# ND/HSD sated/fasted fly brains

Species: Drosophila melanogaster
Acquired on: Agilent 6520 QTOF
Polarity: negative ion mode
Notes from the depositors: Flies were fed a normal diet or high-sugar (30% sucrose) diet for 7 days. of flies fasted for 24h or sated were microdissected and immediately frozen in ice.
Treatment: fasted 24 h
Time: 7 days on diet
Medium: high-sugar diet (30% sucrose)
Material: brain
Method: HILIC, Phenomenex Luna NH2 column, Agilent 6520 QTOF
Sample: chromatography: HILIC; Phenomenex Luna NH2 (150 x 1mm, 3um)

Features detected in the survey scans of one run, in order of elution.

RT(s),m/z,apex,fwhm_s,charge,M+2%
2131,476.839,1.2e3,55,-,-
2132,235.182,8.6e2,62,-,-
2133,138.939,9.1e2,87,-,-
2133,253.019,8.4e2,20,-,-
2137,227.201,8.1e2,7,-,-
2138,156.945,1.4e3,33,-,-
2139,208.068,1.6e3,11,-,-
2139,259.921,7.2e2,54,-,-
2140,209.069,7.4e2,50,-,-
2141,435.081,1.1e3,20,-,-
2141,274.879,1.0e3,50,-,-
2141,294.891,8.0e2,32,-,-
2141,174.059,6.4e2,30,-,-
2144,395.870,1.2e3,19,-,-
2144,141.016,9.3e2,41,-,-
2144,723.481,7.6e2,81,-,-
2145,370.872,7.2e2,9,-,-
2145,254.907,7.0e2,18,-,-
2146,233.044,1.1e3,21,-,-
2146,293.890,7.9e2,21,-,-
2146,176.982,6.5e2,31,-,-
2147,338.898,1.5e3,12,-,-
2147,354.852,6.5e2,43,-,-
2148,150.935,1.1e3,31,-,-
2148,235.179,9.1e2,9,-,-
2148,227.199,8.3e2,5,-,-
2149,1042.037,6.6e2,27,-,-
2150,176.930,6.8e2,17,-,-
2150,358.878,6.8e2,19,-,-
2151,500.835,6.4e2,16,-,-
2152,247.048,1.3e3,30,-,-
2152,364.888,6.7e2,39,-,-
2153,177.042,1.1e3,32,-,-
2153,330.918,6.8e2,36,-,-
2154,152.931,6.4e2,33,-,-
2156,121.031,8.9e2,72,-,-
2157,958.974,1.0e3,30,-,-
2157,129.091,7.5e2,73,-,-
2158,234.923,1.4e3,31,-,-
2162,208.069,1.9e3,23,-,-
2162,134.973,7.7e2,35,-,-
2163,414.873,1.1e3,58,-,-
2164,253.018,7.5e2,21,-,-
2166,94.981,7.1e2,17,-,-
2167,254.906,6.7e2,17,-,-
2167,723.980,6.3e2,36,2,-
2168,274.878,8.7e2,22,-,-
2169,214.913,7.4e2,53,-,-
2169,710.974,6.3e2,18,-,-
2170,358.883,7.1e2,7,-,-
2171,186.975,8.6e2,7,-,-
2171,257.928,7.2e2,9,-,-
2172,137.936,6.9e2,32,-,-
2174,234.923,1.3e3,17,-,-
2174,312.908,1.1e3,10,-,-
2174,395.871,1.1e3,21,-,-
2175,723.487,8.0e2,9,-,-
2178,412.824,8.1e2,21,-,-
2179,116.965,1.6e3,15,-,-
2179,241.217,6.6e2,17,-,-
2180,152.930,6.8e2,24,-,-
2183,257.924,8.5e2,26,-,-
2184,235.182,8.3e2,11,-,-
2184,293.891,6.8e2,15,-,-
2186,129.091,6.8e2,15,-,-
2188,233.044,1.1e3,36,-,-
2188,435.083,1.1e3,26,-,-
2188,417.077,6.6e2,20,-,-
2188,364.891,6.3e2,25,-,-
2190,310.899,1.3e3,9,-,-
2192,247.051,1.3e3,27,-,-
2192,257.923,8.3e2,16,-,-
2193,727.994,6.6e2,34,-,-
2194,214.910,7.8e2,15,-,-
2197,156.946,1.3e3,44,-,-
2197,193.055,1.0e3,59,-,-
2199,196.901,7.9e2,8,-,-
2200,209.066,7.2e2,28,-,-
2201,435.079,6.6e2,17,-,-
2202,214.914,6.8e2,9,-,-
2202,274.878,6.4e2,19,-,-
2203,293.890,6.5e2,24,-,-
2207,338.894,1.0e3,7,-,-
2207,176.930,1.0e3,15,-,-
2208,518.845,7.4e2,9,-,-
2212,338.898,9.6e2,14,-,-
2212,176.982,6.8e2,10,-,-
2213,196.907,7.3e2,7,-,-
2214,141.017,1.0e3,6,-,-
2214,395.864,7.7e2,7,-,-
